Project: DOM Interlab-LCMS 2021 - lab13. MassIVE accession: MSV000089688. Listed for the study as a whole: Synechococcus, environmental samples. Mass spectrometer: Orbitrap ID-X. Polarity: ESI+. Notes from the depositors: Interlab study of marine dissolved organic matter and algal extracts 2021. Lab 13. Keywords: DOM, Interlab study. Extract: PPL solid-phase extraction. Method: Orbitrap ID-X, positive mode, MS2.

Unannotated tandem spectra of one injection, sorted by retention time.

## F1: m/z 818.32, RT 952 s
Mass:
146.85; 173.54; 231.22; 313.59; 353.62; 354.62; 374.40; 579.86; 580.86; 592.08; 592.14; 593.09; 784.57; 818.32
RelativeIntensity:
0.03; 0.04; 0.03; 0.03; 0.19; 0.04; 0.03; 0.12; 0.04; 1.00; 0.05; 0.75; 0.04; 0.43

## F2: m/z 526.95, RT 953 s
Mass:
89.15; 133.22; 134.22; 173.54; 177.29; 221.36; 239.39; 283.46; 327.53; 328.53; 509.91; 510.91; 526.95
RelativeIntensity:
0.70; 0.72; 0.05; 0.12; 0.19; 0.04; 0.03; 0.06; 1.00; 0.19; 0.03; 0.03; 0.13

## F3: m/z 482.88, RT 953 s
Mass:
89.15; 133.22; 177.29; 239.39; 283.46; 284.46; 357.50; 465.84; 482.88
RelativeIntensity:
0.74; 0.55; 0.17; 0.04; 1.00; 0.14; 0.07; 0.07; 0.06

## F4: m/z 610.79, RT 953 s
Mass:
91.15; 149.19; 221.30; 239.33; 282.56; 285.29; 299.36; 299.60; 310.62; 355.42; 356.42; 419.41; 566.13; 610.79
RelativeIntensity:
0.16; 0.11; 0.21; 0.24; 0.30; 0.34; 0.23; 0.13; 0.22; 1.00; 0.30; 0.12; 0.35; 0.16

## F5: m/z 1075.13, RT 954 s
Mass:
173.54; 173.55; 281.57; 282.56; 282.58; 283.56; 299.60; 300.61; 520.04; 538.07; 539.07
RelativeIntensity:
0.34; 0.07; 0.36; 1.00; 0.14; 0.27; 0.42; 0.15; 0.03; 0.58; 0.56

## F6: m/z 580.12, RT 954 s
Mass:
173.54; 281.57; 282.56; 282.58; 283.56; 295.60; 299.60; 300.61; 310.62; 324.61; 538.07; 539.07; 540.08; 580.12
RelativeIntensity:
1.00; 0.26; 0.65; 0.10; 0.22; 0.11; 0.25; 0.09; 0.11; 0.23; 0.16; 0.26; 0.12; 0.28

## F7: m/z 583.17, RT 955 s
Mass:
173.54; 281.57; 282.56; 283.56; 299.60; 300.61; 538.07; 539.07
RelativeIntensity:
0.04; 0.41; 1.00; 0.21; 0.46; 0.10; 0.65; 0.37

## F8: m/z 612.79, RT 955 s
Mass:
91.15; 173.55; 221.30; 285.29; 286.29; 287.29; 299.36; 301.36; 355.42; 356.42; 357.42; 358.42; 421.41; 612.79
RelativeIntensity:
0.29; 0.15; 0.17; 0.34; 0.15; 0.17; 0.20; 0.19; 0.58; 0.42; 1.00; 0.20; 0.16; 0.43

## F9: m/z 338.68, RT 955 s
Mass:
69.14; 71.16; 81.15; 83.17; 95.18; 97.20; 109.21; 111.23; 121.22; 149.28; 163.31; 303.60; 321.63; 338.68
RelativeIntensity:
0.26; 0.12; 0.13; 0.25; 0.14; 0.27; 0.14; 0.15; 0.10; 0.11; 0.11; 0.24; 0.27; 1.00

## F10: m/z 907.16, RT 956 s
Mass:
149.19; 173.55; 221.30; 225.27; 239.33; 285.29; 299.36; 355.42; 356.42; 359.38; 429.51; 430.52; 583.83; 840.33
RelativeIntensity:
0.05; 0.07; 0.08; 0.07; 0.07; 0.06; 0.10; 0.15; 0.05; 0.16; 0.19; 0.10; 0.31; 1.00

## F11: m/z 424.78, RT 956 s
Mass:
89.15; 133.22; 151.25; 173.54; 177.29; 195.32; 239.39; 240.39; 343.47; 357.50; 407.74; 424.62
RelativeIntensity:
0.54; 0.40; 0.05; 0.03; 0.07; 0.08; 1.00; 0.07; 0.04; 0.24; 0.09; 0.03

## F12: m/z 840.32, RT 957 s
Mass:
173.54; 271.25; 301.51; 313.58; 314.59; 329.35; 339.63; 340.63; 578.09; 579.10; 580.10; 583.83; 584.84; 840.33
RelativeIntensity:
0.08; 0.07; 0.04; 0.18; 0.14; 0.10; 0.13; 0.11; 0.07; 0.16; 0.05; 0.57; 0.29; 1.00

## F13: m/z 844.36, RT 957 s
Mass:
173.55; 204.95; 206.98; 324.39; 330.73; 340.23; 380.66; 434.40; 614.04; 618.07; 618.12; 619.13; 844.36; 844.54
RelativeIntensity:
0.16; 0.05; 0.05; 0.05; 0.05; 0.05; 0.06; 0.05; 0.06; 0.08; 1.00; 0.92; 0.29; 0.14

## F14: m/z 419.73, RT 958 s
Mass:
71.16; 79.61; 85.19; 98.41; 142.35; 149.17; 171.31; 173.54; 183.28; 234.31; 238.02; 259.07; 355.77; 402.62
RelativeIntensity:
0.55; 0.05; 0.27; 0.05; 0.05; 1.00; 0.08; 0.36; 0.05; 0.05; 0.05; 0.06; 0.05; 0.07

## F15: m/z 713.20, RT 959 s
Mass:
84.66; 98.31; 173.54; 269.38; 304.65; 306.25; 314.31; 318.30; 335.14; 357.50; 410.69; 425.56; 525.39; 658.24
RelativeIntensity:
0.06; 0.06; 1.00; 0.07; 0.06; 0.06; 0.05; 0.06; 0.07; 0.08; 0.07; 0.07; 0.06; 0.06

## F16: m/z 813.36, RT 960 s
Mass:
95.18; 109.21; 173.54; 239.47; 313.58; 314.59; 465.71; 539.82; 540.83; 552.05; 553.05
RelativeIntensity:
0.04; 0.04; 0.07; 0.08; 1.00; 0.28; 0.04; 0.13; 0.05; 0.38; 0.28

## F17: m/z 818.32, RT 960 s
Mass:
173.54; 173.55; 313.58; 353.62; 354.62; 579.86; 580.86; 592.08; 593.09; 818.32
RelativeIntensity:
0.07; 0.04; 0.03; 0.16; 0.06; 0.11; 0.06; 1.00; 0.77; 0.46

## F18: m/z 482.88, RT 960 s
Mass:
89.15; 133.22; 134.22; 177.29; 195.32; 239.39; 283.46; 284.46; 357.50; 465.84; 482.88
RelativeIntensity:
0.67; 0.47; 0.05; 0.17; 0.04; 0.03; 1.00; 0.11; 0.07; 0.05; 0.05

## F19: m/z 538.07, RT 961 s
Mass:
281.57; 282.56; 283.56; 299.60; 300.61; 538.07
RelativeIntensity:
0.37; 1.00; 0.22; 0.39; 0.09; 0.30

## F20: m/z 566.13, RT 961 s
Mass:
281.57; 282.56; 283.56; 299.60; 300.61; 309.63; 310.62; 311.62; 327.66; 328.67; 566.13
RelativeIntensity:
0.33; 1.00; 0.19; 0.35; 0.08; 0.34; 0.94; 0.23; 0.31; 0.09; 0.65

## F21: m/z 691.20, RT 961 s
Mass:
95.18; 173.54; 216.41; 266.55; 267.55; 284.58; 285.58; 464.91; 465.91; 482.94; 483.94; 500.96; 501.97
RelativeIntensity:
0.03; 0.04; 0.12; 0.18; 0.04; 0.23; 0.04; 0.08; 0.03; 1.00; 0.42; 0.60; 0.26

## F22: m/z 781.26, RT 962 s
Mass:
173.54; 713.20; 714.21
RelativeIntensity:
0.18; 1.00; 0.58

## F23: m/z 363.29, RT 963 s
Mass:
63.30; 67.28; 68.12; 80.45; 89.15; 91.07; 123.79; 133.22; 151.25; 159.12; 173.54; 195.32; 227.18; 363.67
RelativeIntensity:
0.04; 0.04; 0.04; 0.04; 0.32; 1.00; 0.05; 0.12; 0.09; 0.36; 0.21; 0.14; 0.17; 0.04

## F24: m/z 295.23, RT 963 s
Mass:
75.74; 91.07; 107.04; 146.84; 146.84; 146.85; 146.86; 159.12; 173.54; 186.41; 188.07; 263.94; 284.60; 291.93
RelativeIntensity:
0.05; 1.00; 0.05; 0.06; 0.07; 0.06; 0.06; 0.31; 0.11; 0.05; 0.05; 0.05; 0.05; 0.06

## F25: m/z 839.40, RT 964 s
Mass:
93.37; 93.37; 173.54; 271.25; 313.58; 314.59; 329.35; 339.63; 340.63; 539.82; 540.83; 578.09; 579.10; 583.83
RelativeIntensity:
0.05; 0.07; 0.04; 0.08; 0.50; 0.17; 0.08; 0.37; 0.18; 0.08; 0.07; 0.29; 0.29; 1.00

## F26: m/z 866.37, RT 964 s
Mass:
136.36; 173.54; 173.55; 181.29; 196.39; 208.85; 213.43; 219.59; 427.81; 583.83; 584.83; 585.83; 609.87; 610.88
RelativeIntensity:
0.10; 1.00; 0.17; 0.12; 0.10; 0.11; 0.12; 0.10; 0.12; 0.16; 0.40; 0.23; 0.19; 0.16

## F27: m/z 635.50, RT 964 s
Mass:
78.88; 82.21; 91.07; 102.29; 159.12; 173.54; 173.55; 210.38; 227.18; 295.23; 363.29; 431.34; 454.27; 539.44
RelativeIntensity:
0.05; 0.04; 0.24; 0.04; 0.31; 0.76; 0.12; 0.05; 1.00; 0.07; 0.23; 0.10; 0.05; 0.05

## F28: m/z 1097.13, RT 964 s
Mass:
146.85; 158.29; 163.88; 172.56; 173.54; 346.70; 397.64; 416.26; 445.27; 527.57; 560.07; 561.08; 562.08; 596.93
RelativeIntensity:
0.11; 0.08; 0.08; 0.08; 0.17; 0.09; 0.08; 0.09; 0.09; 0.10; 0.68; 1.00; 0.58; 0.10

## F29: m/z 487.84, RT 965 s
Mass:
89.15; 94.43; 100.82; 133.07; 133.22; 161.74; 173.54; 173.55; 190.33; 224.25; 237.92; 447.15; 487.81; 487.84
RelativeIntensity:
0.04; 0.03; 0.03; 0.03; 0.03; 0.04; 0.29; 0.09; 0.03; 0.03; 0.03; 0.04; 0.04; 1.00

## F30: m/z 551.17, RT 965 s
Mass:
173.54; 173.55; 268.53; 281.57; 282.56; 295.60; 296.59; 299.60; 310.62; 313.63; 357.50; 415.52; 425.56; 551.17
RelativeIntensity:
0.06; 0.06; 0.04; 0.03; 0.48; 0.54; 0.47; 0.04; 0.03; 0.38; 0.16; 0.04; 0.04; 1.00

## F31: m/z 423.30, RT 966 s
Mass:
83.03; 91.07; 144.77; 146.85; 146.86; 159.12; 173.54; 182.22; 195.32; 219.14; 227.18; 239.39; 295.84; 423.62
RelativeIntensity:
0.26; 0.26; 0.05; 0.06; 0.05; 0.13; 0.08; 0.04; 0.07; 0.27; 0.13; 0.05; 0.04; 1.00

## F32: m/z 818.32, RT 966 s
Mass:
173.55; 353.62; 354.62; 579.85; 580.86; 592.08; 593.09; 818.32
RelativeIntensity:
0.07; 0.18; 0.04; 0.13; 0.06; 1.00; 0.66; 0.47

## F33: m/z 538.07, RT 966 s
Mass:
281.57; 282.56; 283.56; 299.60; 300.61; 538.07
RelativeIntensity:
0.34; 1.00; 0.21; 0.34; 0.08; 0.31

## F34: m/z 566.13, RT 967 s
Mass:
281.57; 282.56; 283.56; 299.60; 300.61; 309.63; 310.62; 311.62; 327.66; 328.67; 566.13
RelativeIntensity:
0.33; 1.00; 0.20; 0.34; 0.08; 0.33; 1.00; 0.20; 0.29; 0.10; 0.66

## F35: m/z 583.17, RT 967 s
Mass:
173.54; 281.57; 282.56; 283.56; 299.60; 300.61; 538.07; 539.07
RelativeIntensity:
0.03; 0.39; 1.00; 0.17; 0.45; 0.10; 0.79; 0.44

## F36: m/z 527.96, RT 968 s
Mass:
81.03; 89.15; 90.15; 130.12; 133.22; 134.22; 173.54; 173.55; 177.29; 266.23; 327.53; 328.53; 511.89; 527.96
RelativeIntensity:
0.15; 1.00; 0.16; 0.33; 0.87; 0.21; 0.19; 0.41; 0.24; 0.29; 0.87; 0.73; 0.17; 0.22

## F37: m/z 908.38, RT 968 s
Mass:
173.54; 239.33; 299.36; 355.42; 356.42; 357.42; 359.38; 361.38; 429.51; 431.51; 583.83; 584.84; 840.33; 841.33
RelativeIntensity:
0.12; 0.08; 0.06; 0.11; 0.06; 0.04; 0.08; 0.04; 0.06; 0.08; 0.30; 0.17; 0.51; 1.00

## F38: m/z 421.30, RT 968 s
Mass:
81.03; 81.15; 83.94; 89.15; 91.07; 133.22; 142.16; 159.12; 173.54; 217.14; 227.18; 239.39; 421.57; 421.60
RelativeIntensity:
0.92; 0.04; 0.04; 0.08; 0.97; 0.06; 0.04; 0.62; 0.12; 1.00; 0.79; 0.11; 0.05; 0.04

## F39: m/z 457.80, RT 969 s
Mass:
94.58; 118.52; 165.45; 173.55; 185.23; 296.96; 308.60; 339.16; 357.50; 413.69; 442.21; 457.73; 457.77; 457.80
RelativeIntensity:
0.02; 0.02; 0.02; 0.16; 0.02; 0.02; 0.04; 0.03; 0.04; 0.02; 0.02; 0.06; 0.08; 1.00

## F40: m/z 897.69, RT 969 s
Mass:
149.06; 173.54; 216.92; 217.14; 226.17; 227.18; 233.40; 452.29; 460.93; 530.88; 583.83; 625.89; 840.33; 859.47
RelativeIntensity:
0.04; 0.60; 0.04; 0.05; 0.05; 0.09; 0.04; 0.05; 0.05; 0.04; 0.26; 0.10; 1.00; 0.06

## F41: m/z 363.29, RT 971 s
Mass:
89.15; 91.07; 133.22; 159.12; 173.54; 173.55; 195.32; 227.18
RelativeIntensity:
0.09; 1.00; 0.05; 0.46; 0.06; 0.03; 0.05; 0.25

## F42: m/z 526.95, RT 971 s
Mass:
89.15; 133.22; 134.22; 173.54; 177.29; 221.36; 283.46; 327.53; 328.53; 509.91; 510.91; 526.95
RelativeIntensity:
0.77; 0.73; 0.04; 0.03; 0.20; 0.05; 0.06; 1.00; 0.22; 0.04; 0.04; 0.14

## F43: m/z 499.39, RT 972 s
Mass:
91.07; 159.12; 173.54; 173.55; 227.18; 228.18; 295.23; 363.29
RelativeIntensity:
0.53; 0.50; 0.04; 0.09; 1.00; 0.04; 0.04; 0.07

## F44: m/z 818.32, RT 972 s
Mass:
173.54; 173.55; 173.56; 217.14; 227.18; 353.62; 354.62; 355.62; 579.85; 580.86; 592.08; 593.09; 594.09
RelativeIntensity:
0.09; 0.04; 0.03; 0.07; 0.05; 0.13; 0.10; 0.03; 0.04; 0.10; 0.48; 1.00; 0.40

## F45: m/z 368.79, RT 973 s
Mass:
108.07; 173.54; 173.55; 324.65; 325.65
RelativeIntensity:
0.03; 0.06; 0.14; 1.00; 0.23

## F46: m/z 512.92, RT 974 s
Mass:
89.15; 133.22; 134.22; 173.54; 173.55; 177.29; 221.36; 239.39; 283.46; 327.53; 328.53; 495.88; 496.89; 512.92
RelativeIntensity:
1.00; 0.83; 0.07; 0.10; 0.05; 0.27; 0.05; 0.06; 0.14; 1.00; 0.21; 0.12; 0.05; 0.13

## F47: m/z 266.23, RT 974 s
Mass:
56.93; 63.04; 86.08; 91.07; 100.21; 130.12; 133.07; 156.78; 173.54; 198.17; 210.39; 225.42; 266.40; 266.51
RelativeIntensity:
0.04; 0.57; 0.08; 0.17; 0.07; 1.00; 0.03; 0.03; 0.11; 0.04; 0.11; 0.39; 0.04; 0.09

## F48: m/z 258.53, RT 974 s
Mass:
58.12; 62.12; 81.03; 91.07; 112.28; 146.85; 148.21; 166.40; 173.54; 173.55; 216.00; 240.51; 258.50; 258.54
RelativeIntensity:
0.51; 0.11; 0.62; 0.16; 0.03; 0.04; 0.03; 0.03; 0.03; 0.04; 0.03; 0.05; 0.03; 1.00

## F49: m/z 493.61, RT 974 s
Mass:
96.69; 105.85; 161.83; 173.54; 173.55; 199.64; 357.50; 358.51; 398.57; 399.57; 425.56; 426.56; 452.90; 493.84
RelativeIntensity:
0.03; 0.03; 0.04; 0.12; 0.10; 0.03; 1.00; 0.26; 0.38; 0.09; 0.28; 0.09; 0.04; 0.15

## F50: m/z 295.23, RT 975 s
Mass:
65.04; 91.07; 159.12; 173.54; 227.18; 295.44
RelativeIntensity:
0.04; 1.00; 0.38; 0.15; 0.06; 0.05

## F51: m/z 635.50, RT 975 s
Mass:
91.07; 159.12; 227.18; 295.23; 363.29; 431.34
RelativeIntensity:
0.24; 0.38; 1.00; 0.05; 0.22; 0.11

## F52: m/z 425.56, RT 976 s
Mass:
81.82; 89.15; 90.15; 133.22; 134.22; 173.54; 239.39; 240.39; 357.50; 358.50; 398.57; 408.75; 425.64; 425.71
RelativeIntensity:
0.04; 0.26; 0.07; 0.14; 0.05; 0.24; 0.25; 0.27; 1.00; 0.18; 0.39; 0.06; 0.04; 0.07

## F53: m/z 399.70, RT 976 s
Mass:
89.15; 92.26; 102.99; 173.54; 179.41; 221.57; 274.51; 298.76; 311.60; 357.50; 358.51; 359.50; 399.67; 399.70
RelativeIntensity:
0.03; 0.03; 0.02; 0.05; 0.03; 0.02; 0.03; 0.02; 0.03; 0.03; 0.15; 0.08; 0.08; 1.00

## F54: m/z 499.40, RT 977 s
Mass:
91.07; 159.12; 173.55; 227.18; 228.18; 295.23; 363.29
RelativeIntensity:
0.58; 0.55; 0.04; 1.00; 0.04; 0.04; 0.06

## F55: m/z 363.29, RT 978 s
Mass:
89.15; 91.07; 159.12; 195.32; 227.18
RelativeIntensity:
0.05; 1.00; 0.47; 0.05; 0.22

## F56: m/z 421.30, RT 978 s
Mass:
81.03; 89.15; 91.07; 133.22; 159.12; 173.54; 173.55; 217.14; 227.18; 239.39; 421.57
RelativeIntensity:
0.89; 0.04; 0.90; 0.04; 0.48; 0.05; 0.05; 1.00; 0.70; 0.07; 0.03

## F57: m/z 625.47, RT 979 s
Mass:
81.03; 91.07; 159.12; 173.54; 173.55; 217.14; 227.18; 228.18; 282.56; 310.62; 353.25; 363.29; 421.30; 539.07
RelativeIntensity:
0.26; 0.37; 0.47; 0.08; 0.25; 0.78; 1.00; 0.05; 0.06; 0.05; 0.35; 0.07; 0.20; 0.05

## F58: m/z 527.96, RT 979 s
Mass:
89.15; 90.15; 130.12; 133.22; 134.22; 177.29; 217.14; 256.19; 266.23; 283.46; 327.53; 328.53; 329.53; 527.96
RelativeIntensity:
0.97; 0.13; 0.28; 0.94; 0.22; 0.29; 0.14; 0.14; 0.27; 0.13; 1.00; 0.54; 0.15; 0.19

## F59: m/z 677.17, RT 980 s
Mass:
173.54; 173.55; 216.41; 266.55; 283.54; 284.58; 357.50; 464.91; 482.94; 483.94; 500.96; 501.97; 659.14; 677.20
RelativeIntensity:
0.17; 0.11; 0.10; 0.16; 0.05; 0.19; 0.04; 0.07; 1.00; 0.36; 0.54; 0.24; 0.05; 0.13

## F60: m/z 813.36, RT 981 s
Mass:
95.18; 173.54; 239.47; 313.58; 314.59; 465.71; 539.82; 540.83; 552.05; 553.05
RelativeIntensity:
0.04; 0.06; 0.08; 1.00; 0.27; 0.04; 0.17; 0.07; 0.39; 0.29

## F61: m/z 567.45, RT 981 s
Mass:
91.07; 159.12; 227.18; 228.18; 282.56; 283.56; 295.23; 310.62; 310.64; 311.62; 363.29; 431.34; 567.13
RelativeIntensity:
0.33; 0.44; 1.00; 0.05; 0.06; 0.08; 0.06; 0.05; 0.04; 0.08; 0.21; 0.05; 0.05

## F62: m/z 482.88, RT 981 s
Mass:
89.15; 130.22; 133.22; 134.22; 173.54; 173.55; 177.29; 195.32; 283.46; 284.46; 357.50; 441.73; 465.84; 482.88
RelativeIntensity:
0.60; 0.06; 0.48; 0.03; 0.06; 0.04; 0.17; 0.04; 1.00; 0.14; 0.04; 0.05; 0.06; 0.06

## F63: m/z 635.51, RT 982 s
Mass:
91.07; 159.12; 173.54; 227.18; 295.23; 363.29; 431.34
RelativeIntensity:
0.28; 0.40; 0.06; 1.00; 0.06; 0.20; 0.11

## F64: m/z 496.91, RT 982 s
Mass:
89.15; 130.22; 133.22; 173.55; 177.29; 195.32; 239.39; 283.46; 284.46; 357.50; 415.52; 479.87; 496.91
RelativeIntensity:
0.62; 0.04; 0.49; 0.06; 0.17; 0.07; 0.04; 1.00; 0.12; 0.03; 0.04; 0.06; 0.07

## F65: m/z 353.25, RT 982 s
Mass:
81.03; 81.59; 91.07; 95.77; 108.07; 159.12; 173.54; 173.55; 187.40; 209.80; 217.14; 227.18; 257.04; 312.63
RelativeIntensity:
1.00; 0.05; 1.00; 0.07; 0.13; 0.38; 0.45; 0.09; 0.06; 0.06; 0.28; 0.11; 0.06; 0.11

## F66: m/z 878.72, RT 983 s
Mass:
165.91; 169.20; 173.54; 173.55; 176.31; 209.51; 227.18; 266.23; 374.66; 498.77; 679.37; 817.93; 825.66; 850.27
RelativeIntensity:
0.10; 0.11; 0.40; 1.00; 0.10; 0.11; 0.19; 0.30; 0.12; 0.13; 0.11; 0.12; 0.12; 0.12

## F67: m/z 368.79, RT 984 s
Mass:
173.54; 324.65; 368.79; 368.82
RelativeIntensity:
0.02; 0.23; 1.00; 0.01

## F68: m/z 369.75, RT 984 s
Mass:
173.54; 173.55; 324.65; 325.65; 369.63; 369.66; 369.75; 369.79
RelativeIntensity:
0.07; 0.06; 0.81; 0.15; 0.03; 0.23; 0.55; 1.00

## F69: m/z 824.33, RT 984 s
Mass:
146.84; 146.85; 173.54; 227.59; 385.45; 437.65; 487.62; 532.85; 599.86; 600.86; 712.09; 713.10; 800.00; 824.33
RelativeIntensity:
0.04; 0.04; 0.09; 0.04; 0.04; 0.05; 0.09; 0.05; 0.15; 0.07; 0.30; 0.28; 0.04; 1.00

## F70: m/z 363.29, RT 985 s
Mass:
89.15; 91.07; 159.12; 173.54; 195.32; 227.18
RelativeIntensity:
0.04; 1.00; 0.50; 0.04; 0.04; 0.26

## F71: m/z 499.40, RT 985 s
Mass:
91.07; 159.12; 173.55; 227.18; 228.18; 295.23; 363.29
RelativeIntensity:
0.60; 0.54; 0.07; 1.00; 0.05; 0.04; 0.06

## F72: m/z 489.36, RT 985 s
Mass:
81.03; 89.15; 91.07; 93.11; 133.22; 146.84; 146.85; 159.12; 173.55; 217.14; 227.18; 228.18; 297.57; 353.25
RelativeIntensity:
0.46; 0.06; 0.61; 0.04; 0.04; 0.04; 0.04; 0.51; 0.05; 1.00; 0.89; 0.03; 0.07; 0.14

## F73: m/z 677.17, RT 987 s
Mass:
173.54; 216.41; 266.55; 267.55; 284.58; 285.58; 464.91; 482.94; 483.94; 500.96; 501.97; 659.14
RelativeIntensity:
0.11; 0.12; 0.20; 0.03; 0.20; 0.04; 0.07; 1.00; 0.36; 0.55; 0.23; 0.04

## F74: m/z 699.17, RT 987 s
Mass:
103.14; 105.10; 120.33; 173.53; 173.54; 173.55; 175.99; 242.53; 246.62; 357.50; 522.97; 523.97; 622.46; 699.17
RelativeIntensity:
0.02; 0.02; 0.02; 0.02; 0.14; 0.03; 0.01; 0.02; 0.01; 0.02; 0.30; 0.12; 0.02; 1.00

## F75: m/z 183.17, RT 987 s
Mass:
57.00; 59.99; 73.01; 101.06; 114.08; 119.09; 129.09; 132.10; 142.10; 142.12; 155.14; 173.54
RelativeIntensity:
0.08; 0.27; 0.05; 0.30; 0.35; 1.00; 0.04; 0.04; 0.05; 0.77; 0.08; 0.03

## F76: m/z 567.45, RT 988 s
Mass:
91.07; 159.12; 227.18; 228.18; 282.56; 283.56; 295.23; 310.62; 311.62; 363.29; 431.34
RelativeIntensity:
0.28; 0.41; 1.00; 0.05; 0.04; 0.07; 0.06; 0.03; 0.04; 0.17; 0.04

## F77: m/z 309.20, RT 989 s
Mass:
59.11; 91.07; 159.12; 227.18; 309.47
RelativeIntensity:
0.12; 1.00; 0.35; 0.08; 0.06

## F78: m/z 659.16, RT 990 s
Mass:
87.13; 89.15; 133.22; 173.54; 173.55; 177.29; 221.36; 227.18; 349.56; 415.67; 459.74; 460.74; 595.04; 659.16
RelativeIntensity:
0.09; 1.00; 0.90; 0.27; 0.11; 0.28; 0.07; 0.08; 0.06; 0.08; 0.86; 0.17; 0.06; 0.42

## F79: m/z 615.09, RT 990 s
Mass:
81.03; 89.15; 91.07; 130.21; 133.22; 173.54; 173.55; 177.29; 217.14; 227.18; 371.59; 415.67; 416.67; 615.09
RelativeIntensity:
0.08; 1.00; 0.08; 0.08; 0.80; 0.09; 0.19; 0.34; 0.16; 0.10; 0.07; 0.99; 0.17; 0.36

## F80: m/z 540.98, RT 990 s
Mass:
89.15; 90.15; 133.22; 134.22; 173.54; 173.55; 177.29; 201.15; 284.57; 327.53; 328.53; 337.26; 540.98; 541.08
RelativeIntensity:
0.72; 0.06; 0.68; 0.06; 0.11; 0.29; 0.17; 0.25; 0.06; 1.00; 0.23; 0.06; 0.20; 0.08

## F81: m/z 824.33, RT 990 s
Mass:
173.54; 315.17; 329.19; 344.19; 457.81; 461.08; 487.62; 559.24; 599.86; 600.86; 712.09; 713.10; 824.33; 824.60
RelativeIntensity:
0.07; 0.04; 0.04; 0.04; 0.03; 0.03; 0.13; 0.04; 0.15; 0.11; 0.25; 0.26; 1.00; 0.04

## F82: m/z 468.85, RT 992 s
Mass:
89.15; 129.08; 130.21; 133.22; 173.54; 177.29; 195.32; 239.39; 283.46; 284.46; 451.81; 468.85
RelativeIntensity:
0.59; 0.03; 0.06; 0.50; 0.10; 0.16; 0.05; 0.11; 1.00; 0.10; 0.11; 0.06

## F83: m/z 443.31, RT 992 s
Mass:
81.03; 91.07; 130.12; 159.12; 173.54; 217.11; 227.18; 239.14; 261.15; 266.22; 279.18; 290.59; 307.20; 443.70
RelativeIntensity:
0.04; 1.00; 0.07; 0.41; 0.19; 0.03; 0.26; 0.24; 0.19; 0.04; 0.04; 0.03; 0.28; 0.04

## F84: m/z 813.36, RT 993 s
Mass:
95.18; 109.21; 239.47; 313.58; 314.59; 465.71; 539.82; 540.83; 552.05; 553.05
RelativeIntensity:
0.03; 0.03; 0.07; 1.00; 0.26; 0.05; 0.18; 0.08; 0.42; 0.28

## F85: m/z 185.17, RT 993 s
Mass:
59.00; 61.99; 99.06; 100.07; 103.06; 117.09; 118.10; 121.08; 140.13; 141.14; 144.10; 144.12; 162.13; 185.17
RelativeIntensity:
0.08; 0.12; 0.23; 0.18; 0.11; 0.68; 1.00; 0.39; 0.39; 0.37; 0.05; 0.28; 0.10; 0.04

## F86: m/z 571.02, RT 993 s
Mass:
87.13; 89.15; 91.07; 130.22; 133.22; 173.54; 177.29; 221.36; 283.46; 327.53; 371.60; 372.60; 554.99; 571.02
RelativeIntensity:
0.08; 0.95; 0.08; 0.07; 0.90; 0.32; 0.30; 0.06; 0.07; 0.08; 1.00; 0.24; 0.04; 0.28

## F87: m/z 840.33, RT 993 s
Mass:
173.54; 173.55; 227.18; 271.25; 313.58; 314.59; 339.63; 340.63; 578.09; 579.10; 580.10; 583.83; 584.84; 585.84
RelativeIntensity:
0.23; 0.38; 0.25; 0.15; 0.36; 0.35; 0.37; 0.21; 0.22; 0.24; 0.21; 0.65; 1.00; 0.62

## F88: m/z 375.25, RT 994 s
Mass:
63.04; 81.03; 91.07; 130.12; 146.84; 146.85; 159.12; 173.54; 173.55; 227.18; 239.14; 250.73; 261.15; 307.20
RelativeIntensity:
0.07; 0.06; 1.00; 0.22; 0.06; 0.05; 0.15; 0.06; 0.07; 0.06; 0.16; 0.05; 0.11; 0.06

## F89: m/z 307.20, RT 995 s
Mass:
63.04; 91.07; 130.12; 159.12; 173.54; 198.17; 239.14; 307.49
RelativeIntensity:
0.32; 1.00; 0.64; 0.04; 0.07; 0.05; 0.03; 0.03

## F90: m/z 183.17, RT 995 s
Mass:
57.00; 59.99; 73.01; 101.06; 114.08; 119.09; 129.09; 132.11; 142.10; 142.12; 155.14
RelativeIntensity:
0.06; 0.31; 0.03; 0.27; 0.23; 1.00; 0.05; 0.04; 0.03; 0.79; 0.05

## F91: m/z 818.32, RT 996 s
Mass:
173.54; 173.55; 313.58; 353.62; 354.62; 579.85; 580.86; 592.08; 593.09; 818.32
RelativeIntensity:
0.03; 0.07; 0.03; 0.17; 0.06; 0.13; 0.05; 1.00; 0.77; 0.40
